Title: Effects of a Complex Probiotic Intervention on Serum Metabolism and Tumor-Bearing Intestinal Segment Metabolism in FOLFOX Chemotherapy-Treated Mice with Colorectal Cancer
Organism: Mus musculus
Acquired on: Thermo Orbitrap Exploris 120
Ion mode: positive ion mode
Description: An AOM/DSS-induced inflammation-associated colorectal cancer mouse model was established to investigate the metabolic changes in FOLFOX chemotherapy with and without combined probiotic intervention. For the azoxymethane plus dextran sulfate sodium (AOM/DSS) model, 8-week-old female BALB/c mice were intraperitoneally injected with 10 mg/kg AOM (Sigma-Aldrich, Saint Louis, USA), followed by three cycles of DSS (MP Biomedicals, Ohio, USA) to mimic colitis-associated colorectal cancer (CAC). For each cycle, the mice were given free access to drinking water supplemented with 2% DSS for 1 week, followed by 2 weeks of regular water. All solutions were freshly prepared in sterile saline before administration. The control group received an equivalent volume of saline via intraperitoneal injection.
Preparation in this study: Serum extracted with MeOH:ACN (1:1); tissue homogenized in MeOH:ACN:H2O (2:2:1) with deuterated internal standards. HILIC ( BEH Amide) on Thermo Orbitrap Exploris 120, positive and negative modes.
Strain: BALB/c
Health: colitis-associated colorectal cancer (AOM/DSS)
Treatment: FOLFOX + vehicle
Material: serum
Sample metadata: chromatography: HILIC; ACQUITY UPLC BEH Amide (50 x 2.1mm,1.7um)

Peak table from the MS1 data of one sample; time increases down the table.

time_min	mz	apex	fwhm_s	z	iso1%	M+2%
2.03	436.195	9.4e5	3	-	-	-
2.03	377.146	8.5e5	3	-	-	-
2.03	370.259	7.5e5	3	-	-	-
2.03	731.606	7.0e5	5	1	47	-
2.03	149.023	5.1e5	34	-	-	-
2.03	808.513	3.9e5	2	-	-	-
2.03	599.502	3.2e5	3	-	-	-
2.03	78.175	1.8e5	4	-	-	-
2.04	504.342	3.6e6	3	1	29	-
2.04	758.569	2.7e6	9	1	50	-
2.04	540.366	2.3e6	3	1	26	-
2.04	516.249	2.0e6	3	-	-	-
2.04	786.600	1.9e6	8	1	49	-
2.04	138.055	1.7e6	3	-	-	-
2.04	813.683	1.7e6	4	-	-	-
2.04	490.291	1.4e6	3	1	27	-
2.04	436.282	1.0e6	3	-	-	-
2.04	806.569	8.9e5	9	1	48	28
2.04	574.316	8.5e5	3	-	-	-
2.04	313.273	7.9e5	3	-	-	-
2.04	810.600	7.1e5	7	-	-	-
2.04	508.412	6.6e5	3	-	-	-
2.04	279.159	4.3e5	36	-	-	-
2.04	88.076	4.3e5	33	-	-	-
2.04	834.601	3.8e5	7	1	48	-
2.04	86.060	3.0e5	9	-	-	-
2.04	570.458	2.6e5	14	-	-	-
2.04	812.670	2.2e5	3	-	-	-
2.04	810.528	2.1e5	4	-	-	-
2.04	762.594	2.1e5	7	-	-	-
2.04	784.513	2.1e5	3	-	-	-
2.04	632.314	2.0e5	3	-	-	-
2.05	248.168	3.6e6	3	1	13	-
2.05	558.319	3.0e6	3	1	29	11
2.05	174.102	2.8e6	3	-	-	-
2.05	492.249	1.9e6	3	1	26	-
2.05	584.371	1.8e6	3	1	32	-
2.05	760.583	1.3e6	9	-	-	-
2.05	231.141	1.2e6	3	-	-	-
2.05	466.329	1.1e6	3	1	33	-
2.05	782.569	8.0e5	9	1	53	-
2.05	533.324	5.5e5	3	-	-	-
2.05	171.149	5.3e5	35	-	-	-
2.05	310.201	5.0e5	3	-	-	-
2.05	498.257	4.7e5	2	-	-	-
2.05	326.196	4.5e5	3	-	-	-
2.05	784.583	4.2e5	8	-	-	-
2.05	702.438	3.7e5	5	2	59	-
2.05	724.450	3.7e5	5	2	75	-
2.05	490.327	3.5e5	3	-	-	-
2.05	170.118	3.2e5	3	-	-	-
2.05	186.222	3.2e5	8	-	-	-
2.05	219.076	3.0e5	14	-	-	-
2.05	99.055	2.7e5	32	-	-	-
2.05	815.693	2.5e5	5	-	-	-
2.05	159.076	2.4e5	7	-	-	-
2.05	734.572	1.8e5	4	-	-	-
2.05	789.617	1.4e5	7	-	-	-
2.07	452.277	6.4e5	3	-	-	-
2.07	588.366	5.9e5	3	1	35	-
2.07	479.230	4.2e5	5	-	-	-
2.07	583.255	3.9e5	7	-	-	-
2.07	909.545	3.8e5	6	-	-	-
2.07	927.533	3.7e5	3	-	-	-
2.07	402.321	3.7e5	3	-	-	-
2.07	211.039	3.5e5	7	-	-	-
2.07	171.092	3.0e5	18	-	-	-
2.07	381.253	2.5e5	4	-	-	-
2.07	342.336	2.2e5	7	-	-	-
2.07	539.390	1.9e5	4	-	-	-
2.07	790.557	1.8e5	5	-	-	-
2.07	228.196	1.8e5	20	-	-	-
2.07	388.254	1.7e5	14	-	-	-
2.07	135.003	1.6e5	8	-	-	-
2.07	432.280	1.6e5	15	-	-	-
2.07	151.062	1.5e5	33	-	-	-
2.07	149.071	1.4e5	32	-	-	-
2.07	184.003	1.4e5	11	-	-	-
2.07	742.537	1.2e5	5	-	-	-
2.08	288.217	2.6e6	3	1	15	-
2.08	358.259	1.2e6	3	1	21	-
2.08	169.076	9.4e5	19	1	14	-
2.08	509.238	9.1e5	3	-	-	-
2.08	86.096	6.6e5	16	-	-	-
2.08	100.039	6.3e5	9	-	-	-
2.08	452.313	6.3e5	3	-	-	-
2.08	315.134	6.1e5	5	-	-	-
2.08	622.291	5.5e5	3	1	35	-
2.08	325.067	4.0e5	3	-	-	-
2.08	672.409	3.2e5	7	2	64	-
2.08	163.050	2.8e5	33	-	-	-
2.08	130.065	2.5e5	18	-	-	-
2.08	658.287	2.4e5	3	-	-	-
2.08	140.118	2.3e5	32	-	-	-
2.08	176.128	2.2e5	4	-	-	-
2.08	376.142	1.3e5	5	-	-	-
2.08	167.082	1.1e5	29	-	-	-
2.09	454.329	3.5e6	3	1	26	-
2.09	240.102	2.6e6	5	1	15	-
2.09	440.314	2.0e6	3	-	-	-
2.09	118.032	1.1e6	16	-	-	-
2.09	85.076	8.5e5	16	-	-	-
2.09	606.318	7.7e5	3	1	28	-
2.09	324.061	7.6e5	3	-	-	-
2.09	114.066	6.6e5	34	-	-	-
2.09	248.131	5.9e5	5	-	-	-
2.09	216.123	5.2e5	3	-	-	-
2.09	566.323	4.9e5	5	1	30	-
2.09	462.335	4.3e5	3	-	-	-
2.09	410.290	2.9e5	4	-	-	-
2.09	84.044	2.9e5	30	-	-	-
2.09	128.071	2.1e5	34	-	-	-
2.09	476.308	2.0e5	7	-	-	-
2.09	196.080	1.7e5	3	-	-	-
2.09	385.342	1.6e5	3	-	-	-
2.09	286.089	1.4e5	7	-	-	-
2.09	140.082	1.2e5	28	-	-	-
2.09	139.123	1.1e5	33	-	-	-
2.09	279.093	1.1e5	33	-	-	-
2.09	310.700	1.1e5	5	-	-	-
2.09	189.066	9.9e4	14	-	-	-
2.09	147.055	8.2e4	29	-	-	-
2.10	297.144	1.0e6	3	-	-	-
2.10	379.212	7.4e5	3	-	-	-
2.10	552.403	6.2e5	3	-	-	-
2.10	274.274	4.8e5	33	-	-	-
2.10	513.338	2.9e5	3	-	-	-
2.10	694.422	2.8e5	10	2	72	-
2.10	746.464	2.2e5	6	2	100	-
2.10	356.243	1.8e5	5	-	-	-
2.10	354.200	1.6e5	3	-	-	-
2.10	352.151	1.1e5	3	-	-	-
2.10	230.121	1.1e5	5	-	-	-
2.10	338.342	1.1e5	23	-	-	-
2.11	582.317	1.2e6	3	-	-	-
2.11	534.319	9.4e5	3	-	-	-
2.11	598.290	8.3e5	3	-	-	-
2.11	128.082	8.0e5	24	-	-	-
2.11	332.218	6.1e5	3	-	-	-
2.11	124.039	3.0e5	3	-	-	-
2.11	491.361	2.2e5	3	-	-	-
2.11	130.159	1.9e5	32	-	-	-
2.11	370.174	1.8e5	3	-	-	-
2.11	212.092	1.7e5	4	-	-	-
2.11	137.107	1.3e5	31	-	-	-
2.12	562.349	2.2e6	3	1	29	7
2.12	279.134	1.6e6	3	-	-	-
2.12	319.126	1.2e6	3	1	14	-
2.12	335.100	7.6e5	3	-	-	-
2.12	286.201	5.4e5	5	1	18	-
2.12	439.364	3.6e5	3	-	-	-
2.12	97.076	3.3e5	34	-	-	-
2.12	716.436	2.6e5	13	2	67	-
2.12	101.071	2.3e5	32	-	-	-
2.12	135.092	2.2e5	12	-	-	-
2.12	111.092	1.8e5	34	-	-	-
2.12	428.301	1.8e5	3	-	-	-
2.12	181.109	1.0e5	31	-	-	-
2.12	137.071	9.3e4	28	-	-	-
2.13	108.056	3.0e6	8	-	-	-
2.13	125.071	1.4e6	29	-	-	-
2.13	158.129	1.1e6	24	1	9	-
2.13	512.371	9.1e5	3	-	-	-
2.13	524.277	9.0e5	3	1	30	-
2.13	273.181	6.8e5	3	-	-	-
2.13	258.108	5.4e5	3	-	-	-
2.13	206.084	5.3e5	3	-	-	-
2.13	386.090	4.9e5	3	-	-	-
2.13	126.066	4.1e5	5	-	-	-
2.13	177.066	3.9e5	30	-	-	-
2.13	536.371	2.8e5	3	-	-	-
2.13	542.288	2.4e5	3	-	-	-
2.13	458.348	2.2e5	3	-	-	-
2.13	276.090	2.0e5	6	-	-	-
2.13	202.107	1.7e5	5	-	-	-
2.13	296.064	1.6e5	3	-	-	-
2.13	155.118	1.5e5	32	-	-	-
2.13	206.117	1.4e5	5	-	-	-
2.13	768.477	1.3e5	5	2	84	-
2.13	180.066	1.2e5	4	-	-	-
2.13	145.076	1.1e5	31	-	-	-
2.13	141.066	9.3e4	30	-	-	-
2.13	258.078	9.3e4	4	-	-	-
2.14	122.071	6.1e5	22	-	-	-
2.14	578.322	5.7e5	3	-	-	-
2.14	510.320	2.8e5	3	-	-	-
2.14	550.313	2.5e5	3	-	-	-
2.14	230.102	1.2e5	3	-	-	-
2.16	500.277	1.1e6	3	-	-	-
2.16	143.082	3.0e5	31	-	-	-
2.16	186.112	2.5e5	5	-	-	-
2.16	382.259	2.4e5	3	-	-	-
2.16	344.243	2.3e5	3	-	-	-
2.16	738.449	2.1e5	12	-	-	-
2.16	166.038	1.3e5	16	-	-	-
2.16	176.139	1.1e5	21	-	-	-
2.17	536.335	2.8e6	3	1	29	-
2.17	273.048	6.7e5	4	-	-	-
2.17	150.064	4.5e5	25	-	-	-
2.17	257.074	3.3e5	4	-	-	-
